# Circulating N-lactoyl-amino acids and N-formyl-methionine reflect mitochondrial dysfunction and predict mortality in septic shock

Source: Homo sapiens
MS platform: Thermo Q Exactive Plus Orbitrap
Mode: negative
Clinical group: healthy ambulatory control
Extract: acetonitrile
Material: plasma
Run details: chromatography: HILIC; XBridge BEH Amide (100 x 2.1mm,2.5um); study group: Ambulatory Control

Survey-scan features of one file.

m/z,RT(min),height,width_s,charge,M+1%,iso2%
221.999,2.84,8.9e4,17,-,-,-
125.024,2.84,8.9e4,25,-,-,-
497.178,2.84,7.3e4,6,-,-,-
163.061,2.84,7.0e4,11,-,-,-
229.002,2.84,5.8e4,21,-,-,-
218.989,2.84,5.6e4,17,-,-,-
196.048,2.84,4.9e4,12,-,-,-
345.094,2.84,4.1e4,10,-,-,-
223.082,2.84,4.0e4,7,-,-,-
449.106,2.84,3.6e4,7,-,-,-
245.231,2.84,3.2e4,12,-,-,-
196.106,2.84,3.1e4,17,-,-,-
436.136,2.86,2.6e5,7,1,26,-
117.060,2.86,2.5e5,24,1,10,19
281.124,2.86,2.0e5,11,1,12,-
230.064,2.86,9.7e4,14,-,-,-
227.054,2.86,9.3e4,15,-,-,-
239.105,2.86,5.5e4,19,-,-,-
122.025,2.86,4.7e4,14,-,-,-
506.265,2.86,4.3e4,20,-,-,-
117.059,2.88,2.4e5,22,1,10,20
147.977,2.88,5.4e4,17,-,-,-
239.103,2.88,5.2e4,19,-,-,-
117.064,2.88,3.7e4,10,-,-,-
277.048,2.88,3.0e4,15,-,-,-
263.029,2.90,2.6e5,19,1,10,-
178.043,2.90,1.9e5,16,-,-,-
155.071,2.90,1.4e5,24,-,-,-
291.059,2.90,1.2e5,10,-,-,-
357.110,2.90,1.2e5,14,1,28,-
288.049,2.90,1.1e5,12,-,-,-
300.040,2.90,9.5e4,26,-,-,-
277.976,2.90,9.0e4,19,-,-,-
135.065,2.90,6.5e4,16,-,-,-
440.133,2.90,5.8e4,16,-,-,-
321.096,2.90,5.2e4,19,-,-,-
243.171,2.90,4.9e4,21,-,-,-
352.101,2.90,4.2e4,11,-,-,-
182.082,2.90,4.2e4,17,-,-,-
611.206,2.90,3.9e4,20,-,-,-
352.016,2.90,3.3e4,14,-,-,-
379.091,2.92,1.7e5,16,1,22,-
217.089,2.92,7.8e4,9,-,-,-
257.992,2.92,5.0e4,17,-,-,-
349.090,2.92,3.7e4,12,-,-,-
128.035,2.94,2.1e5,24,-,-,-
179.048,2.94,1.0e5,12,-,-,-
178.040,2.94,7.5e4,16,-,-,-
239.083,2.94,3.9e4,17,-,-,-
401.073,2.94,3.4e4,11,-,-,-
178.078,2.94,3.1e4,11,-,-,-
151.061,2.96,6.8e5,9,1,6,-
131.071,2.96,6.0e5,22,1,7,3
260.054,2.96,1.5e5,17,-,-,-
146.966,2.96,6.8e4,21,-,-,-
123.056,2.96,4.4e4,31,-,-,-
149.082,2.98,9.1e4,10,-,-,-
191.010,2.98,6.6e4,17,-,-,-
343.078,2.98,4.9e4,19,-,-,-
362.119,2.98,3.6e4,16,-,-,-
130.041,2.98,3.4e4,27,-,-,-
133.045,2.98,3.1e4,10,-,-,-
147.066,3.00,2.2e5,16,-,-,-
284.089,3.00,2.0e5,10,1,11,-
91.040,3.00,7.0e4,10,-,-,-
227.104,3.00,3.9e4,20,-,-,-
216.007,3.00,3.7e4,14,-,-,-
152.046,3.00,3.5e4,14,-,-,-
167.108,3.03,1.5e5,15,-,-,-
341.110,3.03,5.6e4,11,-,-,-
322.029,3.03,3.8e4,15,-,-,-
301.067,3.03,3.0e4,12,-,-,-
262.033,3.05,8.4e4,17,-,-,-
356.099,3.05,7.4e4,16,-,-,-
216.034,3.05,7.4e4,11,-,-,-
129.014,3.05,4.3e4,11,-,-,-
220.887,3.05,3.4e4,26,-,-,-
85.030,3.07,5.4e5,14,-,-,-
200.033,3.07,4.9e5,17,-,-,-
124.002,3.07,2.3e5,75,-,-,-
261.074,3.07,2.1e5,20,1,17,-
177.040,3.07,2.1e5,16,-,-,-
213.002,3.07,1.2e5,10,-,-,-
240.025,3.07,9.9e4,16,-,-,-
159.103,3.07,8.5e4,16,-,-,-
137.024,3.07,5.6e4,24,-,-,-
182.988,3.07,5.6e4,15,-,-,-
213.997,3.07,4.1e4,13,-,-,-
183.986,3.07,3.4e4,9,-,-,-
181.009,3.09,9.4e4,11,-,-,-
275.997,3.09,8.2e4,10,-,-,-
392.060,3.09,7.5e4,10,-,-,-
582.244,3.09,5.7e4,24,-,-,-
405.029,3.09,4.9e4,8,-,-,-
135.012,3.09,4.2e4,9,-,-,-
223.020,3.09,4.2e4,19,-,-,-
84.029,3.09,4.0e4,71,-,-,-
203.033,3.09,3.8e4,5,-,-,-
102.038,3.09,3.6e4,91,-,-,-
284.187,3.09,3.4e4,6,-,-,-
